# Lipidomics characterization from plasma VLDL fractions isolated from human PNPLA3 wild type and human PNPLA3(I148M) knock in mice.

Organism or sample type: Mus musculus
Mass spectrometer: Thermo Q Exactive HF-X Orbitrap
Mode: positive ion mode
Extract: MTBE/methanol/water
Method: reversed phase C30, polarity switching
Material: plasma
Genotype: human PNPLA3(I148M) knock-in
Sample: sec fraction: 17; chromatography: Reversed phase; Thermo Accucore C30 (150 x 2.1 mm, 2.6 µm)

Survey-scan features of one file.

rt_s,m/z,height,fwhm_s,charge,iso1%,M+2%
60,296.045,1.9e5,13,-,-,-
60,314.779,1.5e5,4,-,-,-
60,372.738,1.3e5,4,-,-,-
60,782.443,1.2e5,4,-,-,-
60,371.277,4.4e5,9,1,17,-
60,313.996,3.6e5,6,-,-,-
60,305.157,3.5e5,6,-,-,-
60,399.308,3.3e5,9,-,-,-
60,429.319,2.5e5,8,-,-,-
60,487.361,2.4e5,7,1,28,-
60,272.970,2.2e5,5,-,-,-
60,241.084,1.8e5,5,-,-,-
60,430.697,1.5e5,4,-,-,-
60,218.920,1.5e5,6,-,-,-
60,206.894,1.3e5,6,-,-,-
60,432.694,1.3e5,4,-,-,-
60,256.820,1.2e5,4,-,-,-
60,254.824,1.2e5,4,-,-,-
61,443.334,4.5e5,6,1,22,-
61,355.282,4.4e5,14,1,21,-
61,208.154,3.7e5,7,-,-,-
61,245.100,3.3e5,7,-,-,-
61,341.266,2.8e5,13,-,-,-
61,244.133,2.8e5,6,-,-,-
61,415.303,2.2e5,8,-,-,-
61,385.292,1.9e5,11,-,-,-
61,457.277,1.7e5,25,1,44,-
61,457.350,1.7e5,6,-,-,-
61,369.298,1.7e5,16,-,-,-
61,531.387,1.5e5,6,-,-,-
61,413.324,1.4e5,9,-,-,-
61,619.439,1.3e5,4,-,-,-
61,575.413,1.2e5,5,-,-,-
61,231.084,1.1e5,13,-,-,-
61,473.345,1.1e5,7,-,-,-
62,313.235,1.3e5,8,-,-,-
62,244.035,1.2e5,7,-,-,-
62,203.008,1.1e5,4,-,-,-
63,201.073,4.7e5,8,-,-,-
63,256.175,4.4e5,21,-,-,-
63,259.115,2.3e5,7,-,-,-
63,412.210,1.1e5,8,-,-,-
64,215.089,3.9e5,8,-,-,-
64,209.101,3.4e5,13,-,-,-
64,275.146,2.7e5,10,-,-,-
64,257.100,2.7e5,6,-,-,-
64,303.117,2.1e5,14,-,-,-
64,296.170,1.6e5,14,-,-,-
64,240.145,1.6e5,21,-,-,-
64,251.112,1.5e5,11,-,-,-
64,289.162,1.4e5,21,-,-,-
64,254.160,1.4e5,12,-,-,-
64,210.134,1.2e5,16,-,-,-
64,226.165,1.2e5,10,-,-,-
64,200.089,1.1e5,8,-,-,-
64,268.110,1.1e5,12,-,-,-
65,229.105,3.3e5,11,-,-,-
65,245.136,2.9e5,13,-,-,-
65,209.201,2.9e5,9,-,-,-
65,267.120,1.5e5,14,-,-,-
65,235.094,1.3e5,7,-,-,-
65,265.105,1.0e5,14,-,-,-
66,255.106,4.5e5,14,-,-,-
66,210.170,2.3e5,12,-,-,-
66,240.181,2.3e5,16,-,-,-
66,238.165,2.0e5,11,-,-,-
66,287.146,1.6e5,13,-,-,-
66,244.154,1.5e5,15,-,-,-
66,241.105,1.5e5,8,-,-,-
67,271.115,2.4e5,11,-,-,-
67,255.120,2.4e5,10,-,-,-
67,284.149,1.8e5,9,-,-,-
67,239.089,1.6e5,8,-,-,-
67,225.110,1.1e5,6,-,-,-
68,250.165,1.6e5,10,-,-,-
68,228.159,1.1e5,18,-,-,-
68,285.094,1.1e5,9,-,-,-
69,251.125,2.7e5,13,-,-,-
69,331.208,2.6e5,10,-,-,-
69,283.152,2.5e5,12,-,-,-
69,331.113,1.2e5,12,-,-,-
69,265.141,3.2e5,9,-,-,-
69,301.162,2.2e5,12,-,-,-
69,313.162,2.1e5,12,-,-,-
69,222.147,2.0e5,10,-,-,-
69,329.193,1.8e5,16,-,-,-
69,258.170,1.5e5,12,-,-,-
69,206.154,1.5e5,18,-,-,-
69,212.165,1.5e5,13,-,-,-
69,211.097,1.3e5,7,-,-,-
69,275.110,1.3e5,15,-,-,-
69,246.170,1.3e5,15,-,-,-
69,209.117,1.1e5,15,-,-,-
70,310.222,4.8e5,10,-,-,-
70,340.136,3.2e5,9,-,-,-
70,280.176,3.1e5,11,-,-,-
70,325.162,2.6e5,11,-,-,-
70,260.201,2.2e5,12,-,-,-
70,259.152,2.0e5,12,-,-,-
70,287.183,2.0e5,11,-,-,-
70,235.130,1.9e5,14,-,-,-
70,323.146,1.8e5,12,-,-,-
70,309.227,1.7e5,12,-,-,-
70,216.159,1.7e5,14,-,-,-
70,213.148,1.6e5,10,-,-,-
70,329.157,1.6e5,12,-,-,-
70,268.212,1.5e5,11,-,-,-
70,369.188,1.3e5,13,-,-,-
70,296.207,1.2e5,12,-,-,-
70,291.157,1.2e5,18,-,-,-
70,286.201,1.2e5,14,-,-,-
70,265.184,1.1e5,4,-,-,-
70,415.169,1.1e5,8,-,-,-
70,227.127,1.1e5,13,-,-,-
70,253.128,1.1e5,25,-,-,-
71,293.196,4.0e5,10,-,-,-
71,236.162,3.8e5,11,-,-,-
71,259.094,3.5e5,11,-,-,-
71,243.157,3.5e5,11,-,-,-
71,230.175,3.2e5,12,-,-,-
71,575.231,2.9e5,7,-,-,-
71,285.167,2.9e5,16,-,-,-
71,321.166,2.4e5,11,-,-,-
71,267.157,2.4e5,13,-,-,-
71,266.173,2.3e5,10,-,-,-
71,336.201,2.3e5,8,-,-,-
71,302.196,2.2e5,12,-,-,-
71,308.207,2.1e5,10,-,-,-
71,279.157,2.0e5,11,-,-,-
71,260.149,1.8e5,12,-,-,-
71,327.178,1.8e5,15,-,-,-
71,292.212,1.8e5,11,-,-,-
71,297.167,1.7e5,15,-,-,-
71,309.131,1.7e5,14,-,-,-
71,220.170,1.7e5,11,-,-,-
71,246.185,1.6e5,13,-,-,-
71,307.151,1.6e5,11,-,-,-
71,466.176,1.6e5,8,-,-,-
71,327.141,1.5e5,7,-,-,-
71,293.136,1.5e5,9,-,-,-
71,297.131,1.4e5,11,-,-,-
71,263.162,1.4e5,14,-,-,-
71,242.175,1.3e5,16,-,-,-
71,211.169,1.3e5,18,-,-,-
71,320.207,1.3e5,23,-,-,-
71,353.194,1.3e5,17,-,-,-
71,314.181,1.3e5,5,-,-,-
71,220.206,1.2e5,13,-,-,-
71,249.147,1.2e5,13,-,-,-
71,317.157,1.2e5,12,-,-,-
71,221.149,1.1e5,15,-,-,-
71,263.149,1.1e5,9,-,-,-
71,279.181,1.1e5,15,-,-,-
71,224.951,1.1e5,22,-,-,-
71,536.243,1.0e5,7,-,-,-
71,385.183,1.0e5,9,-,-,-
71,213.076,1.0e5,9,-,-,-
72,252.217,4.3e5,9,-,-,-
72,279.217,2.9e5,14,-,-,-
72,309.167,2.8e5,13,-,-,-
72,318.191,2.4e5,11,-,-,-
72,225.149,2.3e5,11,-,-,-
72,256.154,2.1e5,14,-,-,-
72,206.118,2.0e5,9,-,-,-
72,293.172,1.9e5,11,-,-,-
72,311.146,1.9e5,14,-,-,-
72,337.197,1.7e5,10,-,-,-
72,260.186,1.6e5,15,-,-,-
72,238.178,1.5e5,5,-,-,-
72,208.169,1.4e5,11,-,-,-
72,239.164,1.4e5,10,-,-,-
72,241.143,1.3e5,12,-,-,-
72,288.180,1.1e5,13,-,-,-
72,367.173,1.0e5,9,-,-,-
73,280.212,3.3e5,14,-,-,-
73,232.154,3.0e5,12,-,-,-
73,257.172,2.6e5,12,-,-,-
73,266.196,2.5e5,10,-,-,-
73,269.172,2.4e5,13,-,-,-
73,204.175,2.3e5,15,-,-,-
73,350.181,2.2e5,9,-,-,-
73,284.186,2.1e5,9,-,-,-
73,296.243,2.0e5,9,-,-,-
73,234.185,1.9e5,11,-,-,-
73,295.188,1.8e5,18,-,-,-
73,286.238,1.7e5,14,-,-,-
73,311.183,1.6e5,22,-,-,-
73,292.175,1.5e5,11,-,-,-
73,290.196,1.4e5,12,-,-,-
73,338.217,1.4e5,11,-,-,-
73,249.170,1.3e5,13,-,-,-
73,307.188,1.2e5,22,-,-,-
73,288.217,1.2e5,13,-,-,-
73,234.149,1.0e5,10,-,-,-
73,210.128,1.0e5,5,-,-,-
73,335.219,1.0e5,30,-,-,-
73,229.180,1.0e5,6,-,-,-
73,232.206,1.0e5,16,-,-,-
73,210.149,1.0e5,17,-,-,-
74,244.227,2.5e5,13,-,-,-
74,265.201,2.1e5,11,-,-,-
74,235.190,2.1e5,10,-,-,-
74,221.175,2.0e5,10,-,-,-
74,227.164,1.9e5,11,-,-,-
74,281.173,1.8e5,14,-,-,-
74,258.206,1.8e5,15,-,-,-
74,251.164,1.8e5,12,-,-,-
74,237.185,1.7e5,22,-,-,-
74,272.185,1.6e5,15,-,-,-
74,238.201,1.6e5,11,-,-,-
74,272.222,1.5e5,20,-,-,-
74,301.198,1.4e5,9,-,-,-
74,283.189,1.3e5,20,-,-,-
74,309.204,1.3e5,19,-,-,-
74,297.204,1.3e5,16,-,-,-
74,308.170,1.2e5,10,-,-,-
74,237.111,1.1e5,14,-,-,-
74,318.228,1.1e5,14,-,-,-
74,282.227,1.1e5,8,-,-,-
74,363.285,1.1e5,8,-,-,-
75,293.109,2.3e5,8,-,-,-
75,306.290,2.1e5,11,-,-,-
75,223.169,1.9e5,13,-,-,-
75,304.175,1.8e5,9,-,-,-
75,241.180,1.8e5,15,-,-,-
75,359.954,1.5e5,8,-,-,-
75,304.212,1.4e5,14,-,-,-
75,237.148,1.2e5,13,-,-,-
75,270.206,1.2e5,12,-,-,-
75,265.178,1.2e5,25,-,-,-
75,368.264,1.1e5,5,-,-,-
76,357.956,2.1e5,11,-,-,-
76,277.178,1.3e5,17,-,-,-
76,324.238,1.2e5,11,-,-,-
77,306.191,1.9e5,10,-,-,-
78,310.236,1.4e5,11,-,-,-
78,302.233,1.1e5,29,-,-,-
78,326.196,1.1e5,15,-,-,-
79,255.195,1.8e5,17,-,-,-
79,211.110,1.3e5,8,-,-,-
79,253.179,1.2e5,15,-,-,-
79,283.167,1.0e5,7,-,-,-
79,277.143,3.9e5,12,-,-,-
79,436.317,3.4e5,10,-,-,-
79,421.317,2.2e5,10,-,-,-
79,312.180,1.5e5,15,-,-,-
79,398.241,1.1e5,10,-,-,-
81,338.254,4.0e5,10,-,-,-
81,294.228,4.0e5,11,-,-,-
81,295.153,3.2e5,13,-,-,-
81,277.201,1.7e5,9,-,-,-
81,343.209,1.7e5,12,-,-,-
81,340.211,1.7e5,12,-,-,-
81,242.212,1.3e5,18,-,-,-
81,321.227,1.3e5,9,-,-,-
81,239.141,1.3e5,9,-,-,-
81,323.220,1.2e5,15,-,-,-
81,313.198,1.2e5,41,-,-,-
81,285.205,1.1e5,19,-,-,-
81,308.243,1.1e5,24,-,-,-
81,398.363,1.1e5,35,-,-,-
82,310.165,1.2e5,9,-,-,-
82,264.217,1.1e5,12,-,-,-
82,338.196,1.0e5,7,-,-,-
83,267.195,1.1e5,21,-,-,-
83,294.264,1.1e5,7,-,-,-
85,651.221,1.3e5,5,-,-,-
86,353.078,3.1e5,9,1,30,-
86,209.154,2.8e5,9,-,-,-
86,403.186,2.1e5,8,-,-,-
86,227.201,1.4e5,11,-,-,-
88,260.201,1.3e5,5,-,-,-
88,387.193,1.0e5,9,-,-,-
88,263.200,2.1e5,9,-,-,-
88,298.238,1.7e5,9,-,-,-
89,324.274,1.5e5,8,-,-,-
90,303.194,1.0e5,17,-,-,-
91,307.248,1.7e5,8,-,-,-
91,281.211,1.3e5,16,-,-,-
91,242.284,1.3e5,9,-,-,-
91,214.253,1.2e5,12,-,-,-
94,250.217,1.4e5,8,-,-,-
94,337.235,1.4e5,12,-,-,-
95,209.190,1.5e5,9,-,-,-
95,328.151,1.4e5,10,1,29,-
95,270.243,1.1e5,29,-,-,-
96,271.169,2.5e5,21,1,23,-
97,304.300,1.7e5,14,-,-,-
97,298.274,1.3e5,16,-,-,-
97,258.222,1.8e5,7,-,-,-
98,268.191,4.6e5,8,1,14,-
99,289.237,3.6e5,7,-,-,-
99,329.208,1.5e5,10,-,-,-
99,287.200,1.1e5,30,-,-,-
100,307.226,1.5e5,11,-,-,-
100,324.253,1.2e5,9,-,-,-
101,289.216,1.4e5,13,-,-,-
101,340.139,1.1e5,12,-,-,-
105,389.215,4.3e5,11,-,-,-
105,321.242,1.2e5,15,-,-,-
105,359.363,1.0e5,13,-,-,-
105,402.227,1.7e5,10,-,-,-
106,416.206,2.2e5,9,-,-,-
106,403.222,1.0e5,8,-,-,-
107,387.191,2.2e5,10,1,26,-
107,707.283,2.1e5,8,1,52,-
108,417.405,1.5e5,9,-,-,-
109,309.242,2.5e5,12,1,22,-
109,252.196,1.1e5,11,-,-,-
110,232.112,4.7e5,8,1,26,-
110,354.300,1.2e5,11,-,-,-
111,313.143,1.5e5,9,-,-,-
111,265.216,1.2e5,11,-,-,-
112,355.235,3.8e5,9,1,16,-
112,211.110,3.5e5,10,-,-,-
112,289.154,2.0e5,9,-,-,-
113,311.209,3.1e5,10,1,16,-
113,330.180,2.2e5,9,-,-,-
113,273.221,1.4e5,10,-,-,-
114,326.269,2.1e5,12,-,-,-
114,331.225,1.2e5,11,-,-,-
116,269.247,1.2e5,15,-,-,-
117,455.421,4.8e5,13,1,32,-
117,302.305,2.4e5,145,-,-,-
118,378.321,4.8e5,9,1,20,-
118,316.321,1.6e5,23,-,-,-
119,399.251,3.2e5,9,1,26,-
119,442.000,1.3e5,268,-,-,-
119,383.204,1.3e5,10,-,-,-
120,324.217,3.1e5,11,-,-,-
121,342.167,1.9e5,9,-,-,-
121,265.143,1.5e5,10,-,-,-
121,205.086,1.4e5,11,-,-,-
122,209.081,1.7e5,9,-,-,-
122,664.463,1.2e5,13,-,-,-
123,291.253,1.1e5,40,-,-,-
124,475.447,3.2e5,10,1,26,-
124,620.437,1.7e5,12,1,38,-
124,576.411,2.2e5,12,1,36,-
124,398.994,1.1e5,124,-,-,-
125,532.385,2.4e5,11,1,29,-
125,228.269,1.1e5,18,-,-,-
127,488.358,2.3e5,10,1,28,-
128,444.332,1.7e5,10,-,-,-
128,528.411,1.6e5,11,-,-,-
128,273.185,1.2e5,13,-,-,-
128,400.306,1.2e5,11,-,-,-
129,484.385,2.0e5,12,1,24,-
132,501.463,2.5e5,13,-,-,-
132,577.385,2.4e5,20,-,-,-
132,440.359,2.0e5,12,-,-,-
132,308.279,1.3e5,27,-,-,-
133,396.332,1.5e5,12,-,-,-
134,258.279,1.1e5,31,-,-,-
134,302.248,1.0e5,8,-,-,-
135,333.034,1.1e5,320,-,-,-
136,332.331,2.6e5,12,-,-,-
136,343.368,1.2e5,14,-,-,-
136,306.272,1.0e5,59,-,-,-
138,269.209,1.9e5,12,-,-,-
139,425.215,4.5e5,11,1,21,-
139,247.227,1.1e5,14,-,-,-
140,403.233,4.3e5,11,1,21,-
140,456.885,1.1e5,166,-,-,-
145,458.883,1.0e5,173,-,-,-
146,369.384,1.5e5,17,-,-,-
147,290.075,1.2e5,235,-,-,-
148,329.211,1.9e5,10,-,-,-
152,445.437,2.7e5,18,1,33,-
153,482.325,1.3e5,9,-,-,-
154,306.264,2.0e5,10,-,-,-
155,289.237,1.8e5,10,-,-,-
155,311.219,1.6e5,11,-,-,-
155,283.263,1.3e5,16,-,-,-
158,458.348,1.3e5,12,-,-,-
158,502.374,1.0e5,12,-,-,-
162,316.264,1.2e5,8,-,-,-
162,310.274,1.2e5,10,-,-,-
163,266.284,1.6e5,12,-,-,-
164,315.229,3.6e5,10,1,20,-
165,275.237,2.1e5,10,1,21,-
166,291.232,1.2e5,12,-,-,-
166,307.031,1.0e5,321,-,-,-
167,228.232,3.9e5,10,1,16,-
171,284.331,2.4e5,9,1,22,-
177,286.310,3.5e5,8,-,-,-
177,503.478,2.7e5,8,1,29,-
183,619.445,2.7e5,16,1,47,-
189,415.426,4.5e5,12,1,27,-
189,242.284,1.9e5,8,-,-,-
190,311.256,1.8e5,40,-,-,-
191,312.326,2.6e5,9,1,27,-
191,496.340,1.2e5,9,-,-,-
192,485.468,1.0e5,10,-,-,-
197,291.272,1.0e5,334,-,-,-
199,380.947,1.3e5,271,-,-,-
200,551.381,4.0e5,10,1,26,-
200,652.419,2.7e5,8,1,36,-
201,469.314,4.0e5,11,1,19,-
202,268.300,4.2e5,8,1,20,-
